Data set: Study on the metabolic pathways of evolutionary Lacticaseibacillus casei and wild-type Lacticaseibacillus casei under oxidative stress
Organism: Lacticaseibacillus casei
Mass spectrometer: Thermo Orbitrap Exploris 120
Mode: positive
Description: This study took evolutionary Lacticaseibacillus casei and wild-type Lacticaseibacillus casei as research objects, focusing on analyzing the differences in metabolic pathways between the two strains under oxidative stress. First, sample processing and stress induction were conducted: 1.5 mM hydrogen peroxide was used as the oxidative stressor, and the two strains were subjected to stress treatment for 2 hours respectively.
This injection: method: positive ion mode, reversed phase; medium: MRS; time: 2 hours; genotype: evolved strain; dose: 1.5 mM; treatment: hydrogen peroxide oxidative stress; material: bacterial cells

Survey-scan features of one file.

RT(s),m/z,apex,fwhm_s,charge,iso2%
376,851.031,4.0e6,12,1,-
376,830.527,2.0e6,11,1,-
376,828.516,7.2e6,13,-,-
376,891.576,6.8e6,11,2,-
376,872.542,5.9e6,12,2,-
376,848.553,5.1e6,13,-,-
376,870.567,4.5e6,12,1,-
377,828.014,8.7e6,12,1,-
377,872.040,6.3e6,11,-,-
377,871.070,2.2e6,11,-,-
377,849.056,2.2e6,13,-,-
377,803.523,1.4e7,12,2,-
377,847.549,1.0e7,11,2,-
377,806.001,9.1e6,13,1,-
377,817.024,2.6e6,12,2,-
377,787.006,2.2e6,11,-,-
378,825.536,1.3e7,13,2,-
378,850.027,7.6e6,12,2,-
378,795.010,3.0e6,10,2,-
378,827.044,2.6e6,11,-,-
378,839.037,2.2e6,11,2,-
378,829.520,2.1e6,9,-,-
379,783.988,9.7e6,13,-,-
379,502.316,5.8e6,2,1,-
379,530.347,4.2e6,2,1,-
379,808.516,2.1e6,12,-,-
379,751.486,2.1e6,12,-,-
379,806.502,7.9e6,13,-,-
379,804.527,6.6e6,13,-,-
379,485.289,5.8e6,2,1,-
379,805.030,2.9e6,10,-,-
379,507.271,2.1e6,2,1,-
379,764.485,2.8e6,11,1,-
379,786.503,2.5e6,13,-,-
379,742.473,2.5e6,12,-,-
380,784.489,8.1e6,13,2,-
380,764.991,2.5e6,9,-,-
381,761.975,9.2e6,13,2,-
381,855.059,3.3e6,12,-,-
381,781.510,1.3e7,13,2,-
381,759.497,1.3e7,13,2,-
381,737.484,1.1e7,12,2,-
381,739.962,8.1e6,12,2,-
381,715.471,7.9e6,14,2,-
381,717.949,6.1e6,13,2,-
381,299.258,4.8e6,3,1,-
381,877.072,2.7e6,12,1,-
381,772.997,2.6e6,13,-,-
381,281.247,2.5e6,2,-,-
381,807.506,2.4e6,9,-,-
381,654.603,2.2e6,34,-,-
381,760.584,2.1e6,77,-,-
381,601.519,2.1e6,67,-,-
381,693.457,6.5e6,13,-,-
382,750.984,2.6e6,12,-,-
382,773.500,2.5e6,13,-,-
382,832.544,4.3e6,12,-,-
382,695.936,4.2e6,13,-,-
382,284.295,6.1e6,4,1,-
382,738.488,4.1e6,13,2,-
382,811.033,3.8e6,12,-,-
382,740.966,3.6e6,12,-,-
382,728.971,2.3e6,11,-,-
383,835.523,2.9e6,13,-,-
383,810.531,4.2e6,14,-,-
383,696.437,3.6e6,13,2,-
384,693.960,4.4e6,12,-,-
384,833.046,3.8e6,12,-,-
384,813.510,3.5e6,11,-,-
384,876.570,2.8e6,13,-,-
384,671.445,3.6e6,12,2,-
384,720.459,2.2e6,12,-,-
384,768.982,3.3e6,13,-,-
384,336.326,2.8e6,3,1,-
385,280.263,1.3e7,2,1,-
385,854.557,3.3e6,14,-,-
385,673.922,2.8e6,12,-,-
385,857.536,2.2e6,12,-,-
385,789.521,2.0e6,15,-,-
385,835.021,2.9e6,14,1,-
385,718.952,2.5e6,14,-,-
385,694.461,2.1e6,12,-,-
385,716.475,3.3e6,14,-,-
386,688.521,2.7e6,2,1,-
386,747.471,2.5e6,12,-,-
386,789.020,3.9e6,13,-,-
386,791.497,3.3e6,13,-,-
386,857.034,2.3e6,13,1,-
386,766.505,4.7e6,14,1,-
386,214.216,2.2e6,2,-,-
387,644.494,4.5e6,3,1,-
387,744.994,3.5e6,13,-,-
387,790.995,3.4e6,14,-,-
387,813.008,3.5e6,12,-,-
387,788.518,4.5e6,14,-,-
387,702.943,2.1e6,15,-,-
388,457.286,2.9e6,4,-,-
388,605.425,2.8e6,3,1,-
388,769.484,2.8e6,15,2,-
388,600.468,7.3e6,2,1,-
